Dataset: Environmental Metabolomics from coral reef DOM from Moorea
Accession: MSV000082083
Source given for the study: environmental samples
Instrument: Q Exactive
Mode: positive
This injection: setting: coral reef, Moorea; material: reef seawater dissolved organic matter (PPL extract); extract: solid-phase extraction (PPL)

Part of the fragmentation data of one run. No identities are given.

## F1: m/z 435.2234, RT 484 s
115.0755 | 100
129.0184 | 20
139.0029 | 4
157.0135 | 10
183.0655 | 6
185.0812 | 9
211.0601 | 2
217.0346 | 2
257.1383 | 2

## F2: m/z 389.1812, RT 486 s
87.0443 | 100
91.0755 | 2
111.0077 | 4
139.0028 | 42
157.0135 | 67
175.0240 | 6
211.0604 | 3
213.0760 | 11
285.1328 | 2
371.1763 | 2

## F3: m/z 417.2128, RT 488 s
107.0855 | 3
111.0077 | 6
113.0235 | 12
115.0755 | 30
119.0862 | 3
129.0183 | 4
139.0028 | 57
157.0135 | 100
175.0240 | 5
211.0605 | 44
213.0755 | 6
229.0709 | 11
231.1381 | 4
241.1434 | 5
267.1227 | 20
285.1335 | 8
357.1919 | 29
399.2046 | 11

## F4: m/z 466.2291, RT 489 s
87.0443 | 20
113.0235 | 5
115.0755 | 100
129.0184 | 29
139.0028 | 7
157.0135 | 18
159.1019 | 4
185.0811 | 13
203.0915 | 2
217.0347 | 5
229.0708 | 2
241.1436 | 3
285.1334 | 13
371.1708 | 15

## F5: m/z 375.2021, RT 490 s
91.0756 | 4
111.0078 | 4
139.0028 | 52
157.0135 | 100
175.0241 | 9
211.0604 | 2
213.0760 | 17
285.1335 | 3

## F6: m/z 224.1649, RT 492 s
110.0603 | 2
136.0758 | 2
138.0915 | 4
150.0913 | 3
152.1072 | 4
163.0995 | 4
164.1072 | 24
178.1228 | 5
180.1385 | 2
206.1543 | 76
224.1649 | 100

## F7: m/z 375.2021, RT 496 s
111.0078 | 5
139.0028 | 68
157.0135 | 100
175.0240 | 10
211.0604 | 8
213.0761 | 16
267.1228 | 4
285.1334 | 6
357.1939 | 3

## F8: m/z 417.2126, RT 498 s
111.0078 | 5
113.0235 | 5
115.0755 | 41
129.0183 | 8
139.0028 | 52
157.0134 | 100
175.0241 | 5
183.0656 | 2
185.0815 | 2
211.0604 | 46
213.0758 | 6
229.0709 | 8
246.9254 | 7
267.1224 | 14
283.1174 | 11
285.1329 | 5
357.1916 | 35
399.2046 | 5

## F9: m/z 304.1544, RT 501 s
147.0443 | 100
149.0599 | 10
173.0600 | 4
223.1122 | 51
241.1227 | 54
251.1073 | 2
269.1174 | 21
287.1279 | 73
304.1550 | 3

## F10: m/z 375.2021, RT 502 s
111.0078 | 4
139.0028 | 54
157.0135 | 100
175.0241 | 10
211.0604 | 5
213.0760 | 14
267.1229 | 2
285.1335 | 3

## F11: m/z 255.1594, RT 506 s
95.0856 | 5
107.0856 | 2
109.1013 | 17
111.0805 | 3
123.1169 | 2
125.0962 | 5
135.0805 | 4
137.0962 | 6
139.0755 | 12
149.1327 | 12
151.1483 | 12
153.0911 | 2
167.1432 | 9
175.1484 | 2
191.1433 | 4
193.1589 | 4
195.1382 | 100
255.1592 | 9

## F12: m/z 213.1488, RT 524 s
81.0701 | 4
83.0858 | 6
93.0701 | 2
95.0856 | 2
99.0805 | 4
109.0650 | 6
111.0806 | 4
127.0755 | 100
135.1173 | 2
139.0026 | 2
139.0755 | 13
153.1275 | 3
167.1432 | 2
171.1381 | 4
195.1382 | 52
213.1482 | 16

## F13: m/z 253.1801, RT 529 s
81.0701 | 40
85.0650 | 97
93.0701 | 42
95.0493 | 42
95.0857 | 54
105.0700 | 50
107.0857 | 86
113.0598 | 45
119.0857 | 62
121.1013 | 73
127.0755 | 47
133.1013 | 61
159.1171 | 76
175.1483 | 51
199.1484 | 51
217.1592 | 100
221.1538 | 40
235.1695 | 82

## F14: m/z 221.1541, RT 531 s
93.0700 | 9
95.0493 | 100
95.0856 | 6
105.0701 | 8
107.0857 | 6
119.0857 | 11
121.1013 | 8
133.1013 | 7
143.0856 | 6
145.1014 | 8
147.0806 | 7
147.1170 | 5
161.0963 | 10
161.1326 | 11
163.1119 | 7
185.1328 | 12
203.1434 | 16
221.1536 | 27

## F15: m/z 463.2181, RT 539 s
101.0599 | 100
115.0755 | 10
129.0184 | 16
157.0134 | 4
185.0812 | 6
217.0351 | 3

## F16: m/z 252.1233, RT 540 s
95.0856 | 3
109.1013 | 3
175.1124 | 2
178.0505 | 3
196.0607 | 83
217.1590 | 2
224.0923 | 85
252.1237 | 100

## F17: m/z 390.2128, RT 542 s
83.0493 | 9
85.0285 | 2
95.0854 | 3
101.0598 | 15
111.0442 | 48
123.0804 | 2
129.0547 | 22
141.0911 | 2
147.0653 | 5
169.0862 | 17
187.0967 | 100
202.9621 | 5
220.9730 | 9
221.9756 | 3
227.1282 | 11
245.1386 | 8
373.1863 | 98

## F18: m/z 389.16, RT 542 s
95.0855 | 2
109.1013 | 2
119.0860 | 2
202.9624 | 53
220.9731 | 100
305.0658 | 3

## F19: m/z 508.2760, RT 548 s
101.0600 | 100
115.0756 | 45
129.0186 | 3
157.0134 | 9
285.1336 | 10
385.1872 | 2

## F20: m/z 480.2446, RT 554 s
101.0599 | 100
115.0755 | 57
129.0184 | 11
157.0134 | 5
183.0655 | 3
185.0811 | 7
217.0346 | 2
345.1550 | 3
445.2073 | 2

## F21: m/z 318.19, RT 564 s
113.0599 | 100

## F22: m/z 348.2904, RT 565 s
85.1014 | 21
88.0759 | 7
100.0758 | 5
102.0915 | 1
116.1070 | 1
118.0864 | 14
127.1483 | 2
135.0806 | 4
144.1021 | 2
162.1128 | 5
191.1432 | 1
222.1493 | 11
261.2215 | 5
313.1784 | 1
330.3000 | 1
331.1888 | 1
348.2880 | 100

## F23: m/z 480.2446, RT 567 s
101.0599 | 100
113.0235 | 4
115.0755 | 49
139.0027 | 5
157.0134 | 9
241.1436 | 2
285.1334 | 12
385.1864 | 8

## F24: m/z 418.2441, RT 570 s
83.0493 | 4
101.0598 | 22
111.0442 | 56
129.0547 | 65
147.0653 | 16
183.1018 | 27
201.1123 | 100
255.1592 | 6
311.1487 | 4
329.1596 | 12
401.2175 | 26

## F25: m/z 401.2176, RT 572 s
83.0494 | 8
101.0599 | 37
111.0442 | 73
129.0548 | 78
147.0654 | 35
183.1019 | 32
201.1124 | 100
255.1594 | 6
329.1598 | 3
401.2219 | 4

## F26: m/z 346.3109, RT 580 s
83.0858 | 1
91.0544 | 2
114.0917 | 1
114.1279 | 15
121.0650 | 4
126.1279 | 1
135.0807 | 1
135.1168 | 1
163.1119 | 1
167.1067 | 1
177.1277 | 9
233.1903 | 22
234.1860 | 1
247.2054 | 1
254.2481 | 1
290.2487 | 1
328.3006 | 2
346.3103 | 100

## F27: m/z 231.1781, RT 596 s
77.0059 | 8
81.0702 | 5
83.0858 | 11
85.1014 | 3
87.0265 | 6
91.0213 | 3
95.0857 | 5
97.1013 | 10
101.0421 | 3
105.0371 | 3
109.1013 | 4
111.1170 | 5
115.0578 | 4
119.0527 | 2
129.0735 | 3
143.0889 | 2
147.0839 | 2
231.1781 | 100

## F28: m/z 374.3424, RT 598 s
83.0857 | 7
85.1013 | 100
114.1278 | 94
126.1278 | 17
127.1482 | 9
135.0805 | 22
166.1228 | 19
177.1274 | 4
191.1399 | 6
248.1948 | 13
261.2142 | 15
292.2540 | 13
356.3173 | 4

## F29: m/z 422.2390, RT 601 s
101.0599 | 100
129.0184 | 14
185.0811 | 11
259.1541 | 2

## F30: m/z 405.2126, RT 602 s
101.0599 | 100
129.0184 | 21
185.0812 | 9

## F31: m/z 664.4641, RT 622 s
87.0443 | 20
89.0599 | 100
121.0650 | 23
131.0706 | 8
133.0861 | 74
147.0807 | 15
149.0966 | 6
165.0913 | 16
175.0980 | 6
177.1126 | 22
233.1903 | 29
270.3164 | 12
277.2166 | 44
321.2431 | 8
370.3481 | 6
382.3466 | 6
647.4396 | 11
664.4655 | 6

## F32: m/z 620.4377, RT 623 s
87.0443 | 17
89.0599 | 100
121.0650 | 29
131.0704 | 7
133.0861 | 77
147.0808 | 16
149.0959 | 7
165.0915 | 18
177.1128 | 23
191.1072 | 5
209.1176 | 6
233.1903 | 33
270.3156 | 12
277.2163 | 44
321.2424 | 8
491.2858 | 7
603.4113 | 17
620.4373 | 8

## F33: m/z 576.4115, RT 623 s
87.0443 | 15
89.0599 | 100
121.0650 | 32
131.0705 | 6
133.0861 | 74
147.0806 | 16
149.0964 | 6
165.0913 | 24
177.1126 | 23
209.1175 | 10
221.1388 | 5
233.1904 | 34
270.3158 | 10
277.2163 | 49
321.2425 | 8
447.2595 | 15
559.3851 | 23
576.4122 | 7

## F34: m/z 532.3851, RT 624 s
87.0443 | 11
89.0599 | 100
93.0700 | 5
121.0649 | 46
133.0861 | 75
147.0807 | 16
149.0964 | 4
165.0913 | 33
177.1126 | 23
191.1068 | 4
209.1175 | 16
233.1903 | 36
277.2163 | 45
315.1802 | 5
321.2427 | 11
403.2332 | 32
515.3588 | 30
532.3854 | 5

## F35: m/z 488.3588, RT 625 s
87.0443 | 7
89.0599 | 100
93.0700 | 7
121.0650 | 63
133.0862 | 70
147.0807 | 16
149.0964 | 4
165.0913 | 48
177.1126 | 20
191.1071 | 3
209.1176 | 20
233.1903 | 29
271.1542 | 6
277.2163 | 45
315.1804 | 5
321.2426 | 6
359.2071 | 73
471.3326 | 38

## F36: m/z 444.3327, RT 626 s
89.0599 | 52
93.0701 | 10
95.0856 | 4
107.0859 | 5
119.0857 | 4
121.0650 | 54
133.0861 | 49
147.0807 | 10
149.0966 | 5
165.0913 | 41
177.1127 | 8
199.0736 | 4
209.1175 | 19
233.1907 | 12
277.2165 | 17
315.1805 | 100
412.3582 | 16
427.3059 | 26

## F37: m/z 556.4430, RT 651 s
85.1014 | 17
87.0442 | 5
89.0599 | 100
91.0537 | 2
97.1014 | 4
99.1169 | 3
111.1171 | 4
117.0911 | 7
131.0706 | 3
133.0861 | 56
177.1125 | 21
221.1382 | 3
257.2478 | 7
301.2740 | 4
371.2289 | 6
418.9969 | 3
447.3467 | 3
539.4160 | 9

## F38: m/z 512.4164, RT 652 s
85.1014 | 17
87.0442 | 4
89.0599 | 100
97.1013 | 3
99.1169 | 3
111.1170 | 3
117.0912 | 5
133.0861 | 57
177.1124 | 18
221.1385 | 3
239.1494 | 3
257.2477 | 7
283.1746 | 2
301.2737 | 5
327.2016 | 10
447.3474 | 3
495.3897 | 13
512.4188 | 3

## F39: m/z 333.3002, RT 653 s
81.0702 | 4
85.1014 | 55
89.0599 | 100
95.0857 | 4
99.1168 | 4
107.0705 | 6
107.0855 | 4
109.1016 | 3
121.1013 | 4
133.0861 | 20
135.1168 | 3
147.1172 | 4
151.0967 | 59
159.1171 | 3
173.1327 | 4
187.1483 | 4
213.1644 | 3
283.2422 | 18

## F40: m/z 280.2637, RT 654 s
81.0701 | 88
83.0857 | 57
93.0700 | 22
95.0856 | 96
97.1013 | 45
107.0856 | 22
109.1013 | 73
121.1013 | 32
123.1169 | 39
133.1013 | 29
135.1169 | 27
147.1169 | 25
149.1327 | 26
161.1327 | 24
163.1483 | 22
245.2266 | 71
263.2371 | 100
280.2634 | 67

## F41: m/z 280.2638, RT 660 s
81.0701 | 71
83.0858 | 48
93.0701 | 21
95.0857 | 90
97.1013 | 39
107.0856 | 20
109.1014 | 64
121.1013 | 25
123.1170 | 36
133.1013 | 25
135.1169 | 24
147.1172 | 22
149.1328 | 20
161.1328 | 22
163.1485 | 20
245.2265 | 70
263.2371 | 100
280.2628 | 80

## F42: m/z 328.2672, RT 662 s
81.0701 | 84
83.0858 | 47
93.0700 | 23
95.0856 | 100
97.1013 | 37
109.1013 | 71
119.0857 | 30
121.1013 | 31
123.1169 | 38
133.1013 | 38
135.1169 | 23
147.1170 | 30
149.1327 | 24
161.1327 | 30
245.2266 | 94
263.2370 | 94
280.2635 | 69
328.2640 | 45

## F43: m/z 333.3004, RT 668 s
85.1014 | 17
89.0598 | 100
107.0701 | 5
133.0861 | 20
151.0967 | 37
283.2425 | 5

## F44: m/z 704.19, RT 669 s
91.0575 | 36
167.0556 | 5
223.0640 | 39
225.0432 | 42
227.0225 | 8
266.9992 | 2
268.9785 | 6
281.0508 | 10
283.0305 | 9
285.0096 | 39
297.0820 | 8
299.0616 | 100
303.0205 | 4
355.0704 | 98
359.0289 | 17
371.1018 | 11
373.0811 | 12
429.0894 | 10

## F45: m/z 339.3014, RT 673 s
81.0701 | 64
83.0858 | 42
93.0699 | 26
95.0856 | 92
97.1013 | 43
107.0859 | 36
109.1013 | 98
121.1012 | 36
123.1171 | 70
135.1169 | 31
137.1326 | 38
149.1328 | 35
151.1487 | 27
163.1490 | 30
209.1541 | 83
304.2637 | 38
305.2477 | 28
321.2908 | 100

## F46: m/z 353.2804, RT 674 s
81.0701 | 3
95.0856 | 3
109.1015 | 3
283.0306 | 22
285.0455 | 11
297.0461 | 100

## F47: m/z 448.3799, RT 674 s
81.0703 | 8
84.0810 | 9
85.0650 | 100
93.0700 | 27
95.0857 | 6
107.0856 | 17
109.0650 | 6
121.1015 | 15
125.0963 | 8
131.0858 | 9
133.1014 | 25
148.1125 | 14
149.0963 | 36
151.1122 | 17
166.1230 | 48
167.1070 | 16
168.1383 | 8
169.1224 | 6

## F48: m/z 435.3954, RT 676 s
95.0856 | 3
109.1013 | 9
111.1169 | 4
119.0858 | 2
137.0965 | 3
154.1229 | 100
171.1494 | 57
418.3695 | 2

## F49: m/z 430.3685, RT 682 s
81.0702 | 16
83.0858 | 4
91.0540 | 7
93.0701 | 100
95.0856 | 9
98.0966 | 12
105.0701 | 7
107.0857 | 11
109.1013 | 9
110.0966 | 15
119.0857 | 4
121.1015 | 5
133.1013 | 86
150.1280 | 12
151.1120 | 56
168.1386 | 31
263.2371 | 7
311.2945 | 9

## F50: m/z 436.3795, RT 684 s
93.0701 | 2
95.0856 | 4
109.1013 | 16
111.1169 | 3
119.0857 | 3
136.1123 | 2
137.0963 | 6
154.1229 | 89
172.1335 | 100
418.3686 | 6
436.3854 | 11

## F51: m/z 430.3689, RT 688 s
81.0702 | 13
91.0541 | 9
93.0700 | 100
95.0856 | 11
98.0965 | 9
105.0699 | 9
107.0856 | 10
109.1012 | 11
110.0965 | 22
121.1015 | 5
123.1167 | 5
133.1013 | 82
150.1279 | 12
151.1120 | 61
168.1385 | 51
263.2374 | 8
311.2947 | 11
430.3691 | 64

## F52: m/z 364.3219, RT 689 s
82.0654 | 100
83.0494 | 22
100.0758 | 44

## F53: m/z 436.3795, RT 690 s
81.0701 | 4
87.0439 | 2
89.0599 | 13
95.0857 | 21
97.0649 | 20
97.1016 | 4
109.1011 | 23
111.1172 | 8
115.0752 | 13
119.0860 | 3
122.0965 | 4
133.0866 | 4
137.0963 | 10
140.1070 | 17
154.1229 | 100
155.1072 | 9
172.1335 | 86
172.1702 | 4

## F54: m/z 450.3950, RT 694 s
81.0701 | 6
83.0856 | 2
91.0543 | 4
93.0700 | 27
105.0700 | 4
107.0856 | 8
109.1013 | 7
111.0805 | 2
123.1170 | 6
133.1013 | 34
151.1120 | 28
154.1229 | 10
168.1385 | 92
169.1224 | 8
186.1491 | 100
187.1521 | 3
282.2802 | 4
432.3843 | 9

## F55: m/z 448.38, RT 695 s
81.0701 | 5
91.0539 | 2
93.0700 | 3
95.0857 | 5
107.0855 | 2
109.1014 | 11
111.1168 | 2
119.0857 | 3
121.1014 | 3
137.0963 | 4
149.0964 | 2
154.1229 | 53
156.1390 | 2
166.1229 | 4
186.1491 | 100
398.3423 | 4
416.3527 | 7
448.3828 | 34

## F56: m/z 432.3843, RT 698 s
81.0700 | 13
83.0858 | 8
91.0540 | 11
93.0701 | 96
95.0858 | 8
97.1013 | 9
105.0699 | 10
107.0858 | 18
109.1014 | 11
110.0966 | 19
111.1171 | 9
133.1013 | 100
150.1281 | 26
151.1119 | 51
168.1386 | 70
247.2428 | 10
265.2524 | 9
282.2792 | 52

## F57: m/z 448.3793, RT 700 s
81.0701 | 3
93.0700 | 2
95.0856 | 4
109.1013 | 7
111.1171 | 3
119.0856 | 2
137.0960 | 4
152.1073 | 2
154.1228 | 36
166.1226 | 4
184.1336 | 2
186.1491 | 100
398.3414 | 3
416.3527 | 7
448.3816 | 43

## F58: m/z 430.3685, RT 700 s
81.0701 | 7
91.0541 | 20
93.0700 | 36
95.0855 | 8
107.0856 | 8
110.0964 | 5
119.0857 | 77
121.1014 | 6
131.0858 | 5
133.1012 | 4
136.1123 | 100
149.0963 | 7
151.1119 | 31
166.1230 | 7
168.1385 | 46
311.2943 | 8
398.3422 | 9
430.3623 | 22

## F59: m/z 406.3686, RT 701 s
81.0701 | 8
88.0758 | 3
91.0543 | 8
93.0700 | 100
98.0966 | 15
105.0701 | 6
107.0858 | 9
109.1013 | 4
110.0965 | 18
125.0963 | 3
133.1013 | 81
142.1229 | 5
150.1281 | 14
151.1120 | 64
168.1386 | 34
256.2638 | 80
336.3256 | 2

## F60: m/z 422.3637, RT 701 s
81.0701 | 25
83.0857 | 10
95.0857 | 6
98.0966 | 11
107.0856 | 2
109.0648 | 4
111.0807 | 6
112.0758 | 4
121.1015 | 3
123.1171 | 7
126.0916 | 47
140.1073 | 11
140.1435 | 21
141.0912 | 4
158.1179 | 73
158.1542 | 100
282.2796 | 3
404.3907 | 2

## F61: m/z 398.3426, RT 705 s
81.0702 | 5
91.0543 | 12
93.0701 | 10
95.0856 | 4
100.0759 | 4
102.0551 | 3
119.0857 | 100
121.1014 | 3
134.0967 | 2
136.1123 | 29
381.3177 | 2
398.3443 | 6

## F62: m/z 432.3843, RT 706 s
81.0701 | 9
83.0857 | 4
91.0543 | 8
93.0700 | 100
97.1012 | 4
98.0965 | 11
105.0700 | 7
107.0856 | 9
109.1013 | 6
110.0965 | 19
133.1013 | 84
150.1279 | 12
151.1119 | 62
168.1385 | 45
247.2423 | 4
265.2527 | 5
282.2792 | 17
432.3846 | 20

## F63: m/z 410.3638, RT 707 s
81.0702 | 2
95.0857 | 17
97.1013 | 8
112.1120 | 2
123.0806 | 3
140.1071 | 43
172.1335 | 100

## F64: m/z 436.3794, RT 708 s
81.0702 | 3
95.0857 | 22
97.1013 | 11
112.1123 | 4
122.0965 | 3
123.0806 | 5
140.1072 | 52
172.1335 | 100
436.3846 | 10

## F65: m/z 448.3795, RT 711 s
79.0545 | 6
81.0701 | 9
93.0700 | 24
97.1014 | 4
99.0806 | 6
107.0857 | 35
109.0651 | 9
135.0806 | 56
141.0912 | 17
149.0970 | 3
152.1073 | 42
154.1233 | 5
166.1228 | 6
167.1069 | 39
184.1335 | 100
186.1495 | 9
265.2531 | 4
282.2804 | 11

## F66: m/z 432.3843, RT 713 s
81.0701 | 8
91.0540 | 10
93.0700 | 100
95.0855 | 10
105.0702 | 10
107.0855 | 17
109.1015 | 13
110.0965 | 20
119.0855 | 8
121.1014 | 12
133.1013 | 68
136.1122 | 10
138.1280 | 10
150.1278 | 16
151.1120 | 56
153.1276 | 18
168.1385 | 63
282.2794 | 24

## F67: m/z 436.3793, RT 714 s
79.0545 | 2
81.0701 | 11
83.0855 | 2
89.0597 | 2
95.0856 | 31
97.1013 | 10
109.1012 | 3
111.0806 | 2
112.1120 | 3
122.0967 | 3
123.0803 | 4
140.1071 | 50
154.1593 | 8
155.1067 | 2
172.1334 | 100
172.1697 | 99

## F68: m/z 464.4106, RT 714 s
87.0444 | 8
91.0544 | 3
93.0703 | 5
95.0859 | 5
101.0602 | 5
107.0858 | 7
109.1014 | 16
111.1171 | 4
119.0858 | 11
136.1126 | 5
137.0967 | 5
151.1127 | 5
154.1229 | 75
163.0971 | 3
168.1394 | 5
172.1335 | 100
446.3994 | 6

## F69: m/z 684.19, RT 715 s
91.0576 | 11
107.0524 | 8
282.9938 | 4
283.0304 | 6
285.0096 | 7
297.0459 | 100
315.0559 | 3
353.0728 | 73
359.0299 | 10
371.0655 | 60
427.0918 | 56
445.0815 | 2
501.1102 | 10

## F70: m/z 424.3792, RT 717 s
95.0857 | 3
109.1014 | 11
119.0856 | 2
137.0962 | 3
154.1229 | 67
186.1491 | 100

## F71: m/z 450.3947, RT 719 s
95.0856 | 3
109.1013 | 11
111.1169 | 2
119.0856 | 3
136.1122 | 2
137.0962 | 4
154.1228 | 67
186.1490 | 100
418.3680 | 3

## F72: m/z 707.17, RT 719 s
91.0577 | 31
93.0542 | 7
225.0627 | 7
286.0110 | 9
287.0067 | 12
288.0067 | 9
300.0615 | 8
301.0587 | 15
302.0598 | 8
356.0721 | 7
357.0684 | 14
358.0694 | 18
361.0284 | 11
362.0273 | 10
374.0999 | 6
432.0891 | 7
587.4142 | 38
707.1747 | 100

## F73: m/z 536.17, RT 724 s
91.0575 | 13
149.0451 | 12
167.0557 | 31
221.0845 | 2
223.0640 | 4
225.0433 | 4
239.0952 | 9
281.0508 | 10
283.0305 | 6
299.0617 | 100
344.9770 | 15
359.0291 | 10
415.0372 | 14
503.1081 | 4

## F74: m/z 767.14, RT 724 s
91.0577 | 26
93.0544 | 5
167.0556 | 12
169.0531 | 4
286.0099 | 4
287.0056 | 5
300.0669 | 3
301.0584 | 4
356.0725 | 4
357.0687 | 7
358.0686 | 4
421.9944 | 6
422.9878 | 5
476.9984 | 3
584.3060 | 3
665.1058 | 3
756.0455 | 3
767.1402 | 100
